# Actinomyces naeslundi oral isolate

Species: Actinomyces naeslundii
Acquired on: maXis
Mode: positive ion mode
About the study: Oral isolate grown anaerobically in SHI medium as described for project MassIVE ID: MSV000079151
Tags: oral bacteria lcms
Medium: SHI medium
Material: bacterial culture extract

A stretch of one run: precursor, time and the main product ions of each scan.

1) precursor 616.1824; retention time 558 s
# mass/charge | rel_int
163.078 | 4
275.908 | 3
277.176 | 4
353.969 | 4
365.137 | 5
400.896 | 3
451.546 | 3
499.154 | 5
528.122 | 4
540.142 | 4
546.167 | 4
555.169 | 6
556.169 | 4
557.161 | 44
558.006 | 3
558.159 | 16
559.168 | 12
596.896 | 3
601.147 | 4
614.182 | 12
614.390 | 4
616.176 | 100

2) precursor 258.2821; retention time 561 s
# mass/charge | rel_int
105.035 | 5
136.931 | 8
147.001 | 6
154.940 | 4
159.934 | 5
160.993 | 4
162.961 | 5
173.948 | 4
178.944 | 6
189.080 | 4
194.963 | 4
209.047 | 4
211.034 | 5
214.911 | 4
217.155 | 4
218.159 | 4
221.920 | 5
235.092 | 5
237.022 | 5
239.150 | 5
247.181 | 4
258.279 | 100

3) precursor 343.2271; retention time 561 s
# mass/charge | rel_int
105.034 | 30
124.017 | 10
161.099 | 12
163.076 | 100
164.075 | 12
194.940 | 11
233.073 | 12
235.220 | 11
236.936 | 12
259.089 | 12
260.883 | 10
272.918 | 13
281.170 | 14
290.126 | 12
298.041 | 11
307.246 | 10
321.148 | 11
323.223 | 11
325.234 | 9
340.361 | 12
341.205 | 49
343.224 | 76

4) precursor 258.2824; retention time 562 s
# mass/charge | rel_int
101.951 | 3
113.126 | 4
118.924 | 2
120.931 | 2
136.928 | 3
138.965 | 3
154.935 | 3
159.135 | 4
167.914 | 3
172.954 | 3
175.113 | 3
180.960 | 2
185.125 | 4
186.919 | 2
188.075 | 3
189.100 | 3
212.984 | 4
214.984 | 4
217.974 | 4
237.920 | 3
243.118 | 3
258.279 | 100

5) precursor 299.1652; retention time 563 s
# mass/charge | rel_int
105.068 | 9
124.985 | 7
158.929 | 7
164.943 | 7
174.894 | 8
177.942 | 9
185.101 | 7
188.919 | 7
211.152 | 9
218.927 | 8
237.077 | 8
237.969 | 8
239.144 | 7
257.129 | 7
257.247 | 8
258.279 | 18
261.114 | 9
266.971 | 8
275.259 | 7
288.904 | 10
297.200 | 8
299.163 | 100

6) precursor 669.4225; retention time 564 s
# mass/charge | rel_int
196.974 | 9
243.049 | 9
297.119 | 8
299.145 | 7
343.132 | 8
344.143 | 7
374.870 | 7
390.316 | 7
425.949 | 8
452.841 | 9
460.889 | 7
469.478 | 12
481.210 | 8
522.622 | 8
542.513 | 7
592.208 | 8
630.196 | 10
633.674 | 7
641.493 | 7
653.257 | 11
654.268 | 13
669.420 | 100

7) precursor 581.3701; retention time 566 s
# mass/charge | rel_int
233.827 | 7
236.002 | 6
313.871 | 7
339.994 | 8
343.183 | 6
359.234 | 6
369.028 | 6
371.917 | 10
373.096 | 7
375.201 | 8
386.065 | 9
437.265 | 8
479.291 | 6
499.939 | 7
518.993 | 7
521.899 | 7
523.291 | 9
524.243 | 8
539.388 | 7
546.166 | 6
579.319 | 6
581.363 | 100

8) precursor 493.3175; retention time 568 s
# mass/charge | rel_int
141.052 | 14
159.115 | 12
183.881 | 12
193.919 | 11
214.920 | 10
220.068 | 9
302.167 | 12
335.886 | 15
356.847 | 13
359.940 | 9
365.204 | 10
367.863 | 10
382.207 | 11
395.218 | 10
407.887 | 15
411.949 | 10
421.218 | 10
432.265 | 10
453.464 | 11
462.193 | 11
491.304 | 11
493.311 | 100

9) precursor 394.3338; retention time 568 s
# mass/charge | rel_int
120.981 | 79
136.918 | 62
149.030 | 100
184.077 | 75
188.031 | 61
244.174 | 62
247.240 | 60
248.911 | 69
281.109 | 72
319.228 | 75
321.979 | 61
339.998 | 70
341.081 | 56
346.913 | 75
349.922 | 64
369.021 | 62
373.392 | 68
379.310 | 66
379.799 | 59
380.264 | 57
391.043 | 75
392.313 | 55

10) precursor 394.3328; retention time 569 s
# mass/charge | rel_int
100.971 | 6
146.904 | 7
184.087 | 6
233.155 | 6
245.943 | 6
249.932 | 7
255.071 | 6
268.879 | 6
269.934 | 7
308.192 | 6
314.203 | 8
328.659 | 6
331.172 | 6
348.997 | 8
349.810 | 6
351.003 | 7
357.678 | 7
358.021 | 8
360.001 | 8
361.032 | 7
392.315 | 11
394.328 | 100

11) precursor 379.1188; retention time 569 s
# mass/charge | rel_int
105.032 | 50
106.037 | 11
112.990 | 11
158.924 | 10
163.077 | 67
185.071 | 12
208.966 | 12
245.918 | 16
274.050 | 12
283.031 | 11
285.925 | 13
295.958 | 13
313.203 | 11
316.079 | 12
329.132 | 12
339.187 | 10
346.157 | 14
347.993 | 11
359.004 | 11
362.171 | 10
377.263 | 11
379.116 | 100

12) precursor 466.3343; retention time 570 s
# mass/charge | rel_int
95.086 | 8
97.098 | 7
98.983 | 24
131.105 | 8
142.026 | 15
153.163 | 10
155.012 | 17
164.099 | 11
173.021 | 37
191.180 | 7
211.204 | 9
251.290 | 9
253.966 | 8
329.111 | 9
337.145 | 8
423.285 | 74
424.288 | 55
425.296 | 10
444.096 | 10
448.319 | 29
449.326 | 15
466.331 | 100

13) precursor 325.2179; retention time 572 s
# mass/charge | rel_int
141.973 | 38
154.945 | 30
182.054 | 28
187.031 | 27
189.160 | 32
204.992 | 25
208.909 | 23
213.007 | 24
225.124 | 34
254.938 | 32
261.909 | 29
262.954 | 33
266.958 | 28
277.226 | 31
285.281 | 100
286.305 | 65
296.959 | 36
299.189 | 28
303.286 | 56
306.943 | 31
314.220 | 25
323.192 | 48

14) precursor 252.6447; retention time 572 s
# mass/charge | rel_int
102.927 | 26
109.099 | 25
118.920 | 53
136.931 | 100
142.977 | 24
145.814 | 22
154.942 | 73
172.951 | 25
177.030 | 30
182.922 | 32
191.178 | 42
192.960 | 22
203.019 | 26
210.081 | 27
210.944 | 22
213.924 | 30
216.179 | 22
219.201 | 25
228.978 | 28
247.889 | 22
250.175 | 31
251.035 | 33

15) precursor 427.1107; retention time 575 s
# mass/charge | rel_int
101.950 | 7
105.034 | 58
106.039 | 7
160.991 | 14
179.003 | 14
186.963 | 7
197.016 | 10
215.019 | 10
220.038 | 9
274.904 | 8
277.080 | 9
289.158 | 8
305.063 | 9
313.202 | 9
337.065 | 9
339.279 | 10
355.221 | 8
365.136 | 19
380.187 | 7
381.103 | 8
401.111 | 7
427.106 | 100

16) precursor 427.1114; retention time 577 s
# mass/charge | rel_int
105.032 | 46
106.041 | 12
111.964 | 13
120.081 | 12
133.082 | 14
146.030 | 13
171.080 | 13
179.002 | 13
184.011 | 12
197.012 | 19
215.042 | 14
262.083 | 13
301.884 | 14
311.018 | 14
337.207 | 12
348.866 | 18
362.126 | 13
385.198 | 13
399.111 | 20
409.163 | 16
425.337 | 13
427.107 | 100

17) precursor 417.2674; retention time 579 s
# mass/charge | rel_int
156.097 | 16
160.986 | 10
172.957 | 10
192.989 | 11
249.144 | 12
270.962 | 14
303.983 | 14
327.024 | 13
334.185 | 10
346.958 | 13
349.163 | 10
349.934 | 12
351.180 | 19
351.846 | 11
371.219 | 10
374.974 | 13
375.117 | 11
392.674 | 10
396.485 | 14
399.312 | 14
409.038 | 10
417.264 | 100

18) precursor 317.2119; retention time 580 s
# mass/charge | rel_int
98.978 | 9
110.973 | 9
128.061 | 9
131.001 | 9
136.109 | 9
136.927 | 9
158.924 | 13
161.059 | 9
190.089 | 8
197.097 | 11
215.898 | 12
223.973 | 11
229.119 | 11
230.964 | 9
237.120 | 11
256.112 | 9
257.081 | 10
276.969 | 13
277.053 | 10
283.199 | 16
294.970 | 11
317.209 | 100

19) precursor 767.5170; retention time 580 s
# mass/charge | rel_int
107.966 | 12
186.071 | 11
264.926 | 10
298.182 | 12
320.977 | 13
351.962 | 11
365.144 | 18
380.886 | 9
399.113 | 10
421.240 | 12
423.186 | 10
427.103 | 19
428.100 | 9
508.098 | 12
582.816 | 10
587.824 | 9
602.027 | 9
632.813 | 12
678.122 | 9
752.154 | 11
765.707 | 10
767.508 | 100

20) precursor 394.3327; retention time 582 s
# mass/charge | rel_int
105.029 | 7
156.973 | 7
161.061 | 7
163.073 | 7
167.997 | 8
175.055 | 10
192.956 | 7
244.933 | 7
309.000 | 7
309.077 | 9
319.165 | 7
325.184 | 7
328.183 | 7
329.967 | 7
337.164 | 8
338.993 | 7
346.787 | 7
367.703 | 8
369.197 | 7
391.701 | 7
392.312 | 22
394.330 | 100

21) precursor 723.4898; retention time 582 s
# mass/charge | rel_int
202.977 | 7
279.098 | 8
303.979 | 8
313.103 | 8
327.265 | 9
365.130 | 12
381.111 | 34
382.116 | 8
383.302 | 13
428.137 | 14
462.112 | 9
533.709 | 8
544.164 | 10
563.350 | 7
594.948 | 8
600.611 | 8
644.022 | 10
663.751 | 7
679.476 | 8
702.414 | 7
719.468 | 8
723.482 | 100

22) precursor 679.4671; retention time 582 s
# mass/charge | rel_int
152.072 | 4
163.074 | 5
223.140 | 4
243.101 | 7
278.945 | 5
319.211 | 5
335.164 | 5
337.116 | 5
339.190 | 11
341.205 | 5
365.136 | 36
379.210 | 6
381.100 | 4
431.202 | 4
449.147 | 4
490.122 | 4
517.181 | 4
547.404 | 6
591.003 | 4
656.801 | 5
663.335 | 5
679.458 | 100

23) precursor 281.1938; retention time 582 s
# mass/charge | rel_int
105.033 | 51
119.045 | 48
151.117 | 88
155.101 | 42
157.108 | 45
162.974 | 60
165.126 | 52
167.139 | 52
180.096 | 52
181.091 | 50
183.032 | 48
197.100 | 92
197.133 | 51
209.133 | 100
210.136 | 45
223.116 | 44
239.033 | 48
239.073 | 52
245.225 | 79
253.164 | 91
254.163 | 45
263.236 | 45

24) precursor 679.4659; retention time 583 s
# mass/charge | rel_int
137.046 | 10
259.169 | 11
295.976 | 10
337.175 | 10
339.188 | 9
341.215 | 13
357.212 | 9
358.895 | 8
365.137 | 62
366.140 | 19
399.125 | 9
402.480 | 9
432.977 | 9
449.240 | 11
567.695 | 12
609.963 | 12
650.431 | 10
654.274 | 9
658.357 | 9
662.444 | 9
677.398 | 14
679.457 | 100

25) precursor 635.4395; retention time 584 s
# mass/charge | rel_int
172.066 | 4
191.116 | 4
243.938 | 4
295.107 | 5
319.841 | 4
337.208 | 4
337.237 | 5
347.878 | 4
365.136 | 26
365.189 | 4
366.150 | 4
372.159 | 4
525.073 | 4
528.170 | 4
541.220 | 5
544.466 | 4
559.164 | 4
572.352 | 6
579.655 | 4
587.240 | 4
610.947 | 4
635.432 | 100

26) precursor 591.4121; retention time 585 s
# mass/charge | rel_int
133.105 | 4
163.015 | 2
184.065 | 2
306.853 | 3
337.917 | 2
338.045 | 2
365.130 | 8
366.140 | 3
368.861 | 3
374.235 | 3
374.805 | 2
462.891 | 2
466.787 | 3
469.737 | 4
497.668 | 2
498.006 | 3
509.153 | 2
521.881 | 3
547.242 | 3
556.851 | 3
571.119 | 2
591.408 | 100

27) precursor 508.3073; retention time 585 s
# mass/charge | rel_int
126.127 | 11
131.078 | 12
140.983 | 13
184.076 | 12
188.004 | 11
195.099 | 12
253.903 | 12
285.037 | 12
292.144 | 15
333.044 | 14
339.202 | 11
362.194 | 12
365.134 | 18
367.284 | 100
368.289 | 14
414.097 | 11
414.745 | 10
426.887 | 13
479.457 | 11
485.136 | 19
488.212 | 14
505.356 | 11

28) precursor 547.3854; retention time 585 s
# mass/charge | rel_int
143.085 | 10
231.118 | 10
246.947 | 10
283.906 | 12
295.189 | 11
314.821 | 11
365.137 | 12
366.129 | 11
370.851 | 10
386.093 | 11
393.152 | 12
394.847 | 10
441.023 | 10
450.156 | 10
494.959 | 10
498.157 | 10
498.690 | 10
508.986 | 9
523.141 | 10
523.692 | 10
526.296 | 11
547.381 | 100

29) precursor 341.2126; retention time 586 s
# mass/charge | rel_int
105.033 | 7
106.041 | 1
115.007 | 1
123.116 | 1
134.959 | 1
136.927 | 1
163.075 | 12
164.081 | 1
173.106 | 2
189.127 | 1
190.894 | 2
213.955 | 1
232.928 | 1
252.867 | 1
258.932 | 1
264.094 | 1
277.229 | 2
286.164 | 2
296.326 | 2
299.159 | 1
339.239 | 2
341.209 | 100

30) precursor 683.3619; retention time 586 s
# mass/charge | rel_int
230.205 | 3
243.096 | 3
327.218 | 3
340.758 | 3
341.209 | 100
342.082 | 3
342.212 | 25
343.214 | 7
343.250 | 3
344.223 | 3
344.789 | 3
364.178 | 3
365.136 | 43
366.141 | 13
367.146 | 5
484.048 | 3
491.918 | 3
596.177 | 3
635.630 | 3
639.252 | 4
680.466 | 5
681.464 | 3

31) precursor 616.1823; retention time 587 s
# mass/charge | rel_int
247.169 | 6
276.974 | 6
317.039 | 6
357.938 | 6
361.899 | 6
362.914 | 6
477.977 | 7
493.039 | 8
496.173 | 5
498.131 | 11
499.147 | 7
503.537 | 6
504.347 | 6
512.283 | 6
543.171 | 6
547.395 | 5
554.468 | 6
557.160 | 66
558.164 | 38
559.161 | 12
614.179 | 7
616.174 | 100

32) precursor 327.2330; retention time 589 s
# mass/charge | rel_int
130.064 | 5
145.106 | 6
159.117 | 5
190.133 | 5
194.926 | 4
202.960 | 6
203.107 | 5
213.053 | 4
216.932 | 5
227.874 | 5
240.055 | 5
257.167 | 5
280.936 | 6
286.218 | 4
286.275 | 5
286.710 | 5
288.211 | 4
288.975 | 5
290.072 | 5
325.209 | 12
325.264 | 5
327.229 | 100

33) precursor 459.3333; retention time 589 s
# mass/charge | rel_int
120.927 | 2
121.062 | 4
162.954 | 3
221.088 | 4
271.123 | 2
299.837 | 3
312.959 | 3
327.196 | 4
370.176 | 3
371.925 | 3
372.151 | 3
401.127 | 3
405.083 | 3
416.900 | 2
419.053 | 3
420.182 | 4
421.243 | 3
425.013 | 2
440.505 | 3
441.061 | 3
456.338 | 4
459.328 | 100

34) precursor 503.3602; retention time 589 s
# mass/charge | rel_int
135.008 | 72
163.982 | 73
198.999 | 78
225.979 | 95
227.109 | 68
269.232 | 80
285.209 | 68
327.240 | 73
334.119 | 65
369.082 | 78
397.120 | 81
399.232 | 61
401.163 | 70
422.155 | 69
427.121 | 76
435.137 | 73
437.723 | 69
439.370 | 66
460.189 | 100
476.968 | 85
482.119 | 66
501.128 | 65

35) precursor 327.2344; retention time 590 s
# mass/charge | rel_int
119.080 | 4
155.151 | 4
159.122 | 4
185.028 | 4
198.045 | 3
199.035 | 3
203.896 | 4
245.897 | 4
258.926 | 3
262.886 | 3
267.262 | 3
276.934 | 4
280.939 | 3
284.117 | 3
285.286 | 4
286.319 | 5
304.900 | 4
309.232 | 3
312.997 | 5
325.119 | 4
325.213 | 19
327.230 | 100

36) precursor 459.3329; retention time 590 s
# mass/charge | rel_int
135.008 | 8
136.922 | 8
184.070 | 7
188.922 | 5
220.937 | 7
276.196 | 7
280.996 | 6
317.201 | 6
319.197 | 7
325.216 | 7
351.150 | 6
355.071 | 8
370.851 | 5
371.207 | 6
373.165 | 5
415.240 | 5
420.210 | 7
421.182 | 6
437.528 | 7
438.181 | 8
440.208 | 7
459.328 | 100

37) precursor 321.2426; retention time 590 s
# mass/charge | rel_int
148.084 | 12
165.122 | 14
174.055 | 11
187.151 | 12
195.135 | 11
200.118 | 12
233.153 | 16
238.959 | 11
239.180 | 12
243.208 | 11
258.119 | 13
263.955 | 11
279.926 | 11
279.999 | 12
288.941 | 12
289.090 | 16
290.961 | 12
301.215 | 18
303.227 | 21
306.246 | 11
319.222 | 20
321.239 | 100

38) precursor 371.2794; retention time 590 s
# mass/charge | rel_int
190.951 | 7
217.196 | 7
218.135 | 8
244.087 | 7
245.943 | 8
269.977 | 7
283.262 | 17
284.285 | 7
289.950 | 6
293.956 | 7
295.904 | 7
316.907 | 7
327.225 | 7
328.233 | 13
330.000 | 9
338.997 | 8
346.089 | 7
348.008 | 7
351.962 | 8
360.005 | 7
369.234 | 13
371.277 | 100

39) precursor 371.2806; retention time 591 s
# mass/charge | rel_int
100.971 | 6
149.947 | 6
167.999 | 6
179.125 | 6
240.228 | 6
283.258 | 14
296.048 | 7
301.932 | 5
311.201 | 5
313.215 | 6
327.956 | 6
336.948 | 6
341.232 | 6
348.665 | 6
349.001 | 5
351.066 | 6
351.241 | 6
353.337 | 6
355.953 | 5
365.162 | 5
368.425 | 6
371.276 | 100

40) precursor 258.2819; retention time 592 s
# mass/charge | rel_int
95.084 | 17
132.085 | 11
134.091 | 15
135.119 | 11
152.006 | 13
159.112 | 9
177.910 | 11
181.053 | 12
181.072 | 10
188.176 | 21
191.031 | 14
206.139 | 7
215.159 | 9
222.941 | 11
235.062 | 12
237.046 | 16
239.150 | 12
241.108 | 14
241.875 | 10
250.950 | 15
256.303 | 25
258.279 | 100

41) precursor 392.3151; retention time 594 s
# mass/charge | rel_int
144.952 | 17
174.891 | 16
214.209 | 19
225.035 | 16
253.986 | 19
269.974 | 18
301.244 | 20
302.915 | 19
314.937 | 18
328.238 | 21
328.995 | 23
330.003 | 23
336.955 | 17
341.015 | 23
353.883 | 16
360.010 | 29
369.025 | 26
371.426 | 17
373.992 | 17
390.225 | 20
390.297 | 39
392.315 | 100

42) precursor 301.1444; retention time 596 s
# mass/charge | rel_int
96.090 | 14
119.082 | 10
121.060 | 10
123.119 | 12
149.052 | 14
160.927 | 11
161.130 | 11
165.130 | 11
171.018 | 12
175.149 | 11
179.107 | 11
181.102 | 14
187.110 | 11
189.094 | 10
206.934 | 11
213.129 | 11
257.229 | 13
258.250 | 14
258.926 | 11
261.188 | 10
299.200 | 10
301.143 | 100

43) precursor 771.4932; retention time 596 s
# mass/charge | rel_int
167.098 | 10
184.070 | 9
264.282 | 7
303.140 | 8
368.906 | 6
393.223 | 7
414.964 | 6
454.825 | 8
478.016 | 8
482.084 | 8
535.715 | 10
582.024 | 7
617.156 | 6
666.065 | 8
669.871 | 9
688.125 | 8
696.141 | 9
715.662 | 8
722.424 | 7
742.600 | 9
768.778 | 8
771.484 | 100

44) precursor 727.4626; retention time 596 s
# mass/charge | rel_int
264.149 | 14
297.907 | 14
322.927 | 13
430.285 | 15
441.901 | 15
445.263 | 15
478.334 | 11
580.805 | 11
599.164 | 12
602.740 | 12
630.592 | 14
636.829 | 13
637.120 | 11
645.765 | 12
656.378 | 12
660.115 | 14
663.433 | 14
688.235 | 14
689.405 | 12
697.155 | 17
725.563 | 17
727.456 | 100

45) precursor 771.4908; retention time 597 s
# mass/charge | rel_int
135.006 | 5
286.993 | 5
420.880 | 4
424.800 | 5
451.318 | 4
460.821 | 5
463.478 | 7
495.101 | 5
522.854 | 5
526.848 | 5
534.785 | 5
535.918 | 5
540.012 | 5
566.804 | 5
599.602 | 5
611.936 | 4
615.659 | 4
708.980 | 4
712.918 | 4
744.413 | 5
766.379 | 4
771.484 | 100

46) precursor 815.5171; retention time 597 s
# mass/charge | rel_int
98.104 | 7
256.230 | 5
354.056 | 7
354.888 | 6
371.161 | 5
435.137 | 6
467.213 | 5
526.784 | 5
551.290 | 7
562.302 | 5
611.705 | 4
615.160 | 6
662.029 | 5
707.820 | 5
712.806 | 5
720.777 | 5
721.279 | 6
769.804 | 5
777.976 | 8
792.604 | 5
813.349 | 5
815.507 | 100

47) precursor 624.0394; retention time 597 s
# mass/charge | rel_int
331.954 | 3
351.959 | 2
393.970 | 4
413.976 | 2
415.971 | 3
455.986 | 3
475.992 | 4
477.988 | 5
540.004 | 10
558.013 | 3
622.029 | 100
624.033 | 2

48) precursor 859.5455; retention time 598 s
# mass/charge | rel_int
226.950 | 12
274.136 | 14
303.924 | 21
395.305 | 16
464.357 | 12
486.806 | 12
542.832 | 12
547.796 | 12
556.395 | 12
614.163 | 12
618.095 | 16
644.015 | 16
663.602 | 14
668.908 | 15
698.101 | 13
703.031 | 17
772.141 | 13
799.651 | 13
804.628 | 12
816.908 | 16
857.565 | 12
859.536 | 100

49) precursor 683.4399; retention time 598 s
# mass/charge | rel_int
125.001 | 7
200.101 | 7
287.151 | 7
304.879 | 8
311.085 | 7
332.172 | 7
345.213 | 8
348.168 | 7
366.868 | 7
374.219 | 7
418.963 | 9
419.220 | 8
473.138 | 9
500.153 | 7
501.846 | 8
531.757 | 8
583.046 | 7
597.318 | 9
617.200 | 7
643.999 | 11
680.503 | 8
683.430 | 100

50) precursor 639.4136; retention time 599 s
# mass/charge | rel_int
171.060 | 13
186.085 | 12
240.173 | 10
250.188 | 13
321.915 | 18
323.202 | 12
337.100 | 13
348.844 | 11
357.201 | 11
365.133 | 11
367.967 | 15
433.789 | 14
468.198 | 11
469.138 | 12
531.899 | 15
557.946 | 12
568.098 | 13
572.099 | 16
591.129 | 11
614.173 | 13
623.153 | 10
639.406 | 100

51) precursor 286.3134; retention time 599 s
# mass/charge | rel_int
114.921 | 16
133.098 | 12
142.015 | 12
157.110 | 16
161.137 | 16
182.164 | 12
182.919 | 14
185.136 | 14
185.927 | 13
190.960 | 19
209.124 | 15
216.991 | 23
231.179 | 16
243.171 | 15
269.222 | 16
270.134 | 14
270.229 | 14
270.890 | 15
270.923 | 20
283.085 | 18
284.331 | 45
286.310 | 100

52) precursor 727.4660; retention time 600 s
# mass/charge | rel_int
164.002 | 3
243.938 | 3
289.154 | 4
299.055 | 3
308.095 | 3
330.408 | 3
331.969 | 3
372.165 | 5
460.753 | 3
464.262 | 3
469.797 | 4
532.523 | 4
612.153 | 4
622.864 | 3
641.334 | 6
641.366 | 6
699.095 | 3
702.831 | 4
708.382 | 3
724.956 | 3
725.529 | 3
727.457 | 100

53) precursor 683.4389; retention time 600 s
# mass/charge | rel_int
155.064 | 5
184.079 | 5
197.114 | 4
252.156 | 4
277.087 | 5
287.148 | 4
289.022 | 5
297.186 | 4
325.205 | 4
341.207 | 4
342.251 | 4
371.936 | 4
463.336 | 5
546.348 | 4
577.781 | 4
638.146 | 4
640.057 | 4
644.003 | 6
656.157 | 5
658.179 | 5
660.703 | 5
683.434 | 100

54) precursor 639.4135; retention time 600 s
# mass/charge | rel_int
107.966 | 4
175.013 | 4
188.064 | 5
243.121 | 11
301.137 | 5
302.209 | 5
313.223 | 6
323.197 | 5
341.201 | 4
347.183 | 5
350.902 | 5
359.208 | 4
375.190 | 6
376.201 | 4
379.094 | 5
412.847 | 5
435.661 | 6
517.286 | 5
542.160 | 5
544.926 | 6
637.588 | 5
639.409 | 100

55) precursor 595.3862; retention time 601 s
# mass/charge | rel_int
185.082 | 9
215.080 | 6
264.945 | 8
296.082 | 6
313.205 | 7
318.142 | 10
323.197 | 14
328.948 | 6
369.258 | 7
371.161 | 6
372.854 | 7
388.090 | 9
388.922 | 7
419.880 | 10
422.134 | 7
435.910 | 6
442.198 | 7
443.794 | 6
496.798 | 6
524.854 | 6
584.798 | 6
595.381 | 100

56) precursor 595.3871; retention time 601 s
# mass/charge | rel_int
170.108 | 6
184.073 | 7
185.079 | 6
185.111 | 7
214.118 | 8
260.169 | 6
266.165 | 5
275.132 | 6
282.931 | 6
323.199 | 5
325.218 | 7
327.230 | 15
328.224 | 9
331.176 | 6
355.217 | 6
375.202 | 7
387.192 | 6
479.418 | 6
493.941 | 6
496.838 | 6
534.836 | 6
595.379 | 100

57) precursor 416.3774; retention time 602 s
# mass/charge | rel_int
144.079 | 8
174.069 | 8
186.935 | 10
228.984 | 9
262.889 | 10
277.100 | 9
291.076 | 9
297.280 | 100
298.283 | 17
313.202 | 8
327.229 | 15
330.908 | 10
341.217 | 8
353.101 | 9
353.309 | 8
356.813 | 9
363.104 | 10
371.268 | 8
372.235 | 8
411.352 | 8
413.830 | 9
414.353 | 9

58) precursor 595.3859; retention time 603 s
# mass/charge | rel_int
170.095 | 5
199.094 | 5
230.114 | 5
297.855 | 5
307.107 | 5
317.340 | 5
320.977 | 6
323.195 | 5
327.230 | 24
328.243 | 6
331.170 | 5
347.178 | 5
350.883 | 5
382.978 | 5
400.068 | 5
455.377 | 5
464.249 | 5
490.854 | 5
510.271 | 5
524.293 | 5
584.562 | 5
595.380 | 100

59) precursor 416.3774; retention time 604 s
# mass/charge | rel_int
97.100 | 33
163.022 | 28
164.152 | 29
184.076 | 43
246.896 | 30
284.869 | 29
285.178 | 31
297.279 | 100
298.282 | 56
307.292 | 29
308.299 | 55
312.160 | 34
327.229 | 32
353.297 | 72
354.308 | 47
373.219 | 32
385.264 | 30
386.229 | 33
391.231 | 59
397.344 | 30
414.274 | 36
414.365 | 30

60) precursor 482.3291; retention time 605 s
# mass/charge | rel_int
98.985 | 10
189.048 | 8
198.051 | 9
211.103 | 8
216.062 | 9
216.985 | 11
255.068 | 11
263.070 | 8
289.043 | 10
310.310 | 16
316.872 | 8
327.229 | 11
341.303 | 100
342.313 | 9
364.277 | 10
393.827 | 9
393.973 | 9
403.830 | 11
406.129 | 8
416.185 | 8
421.733 | 9
464.316 | 14
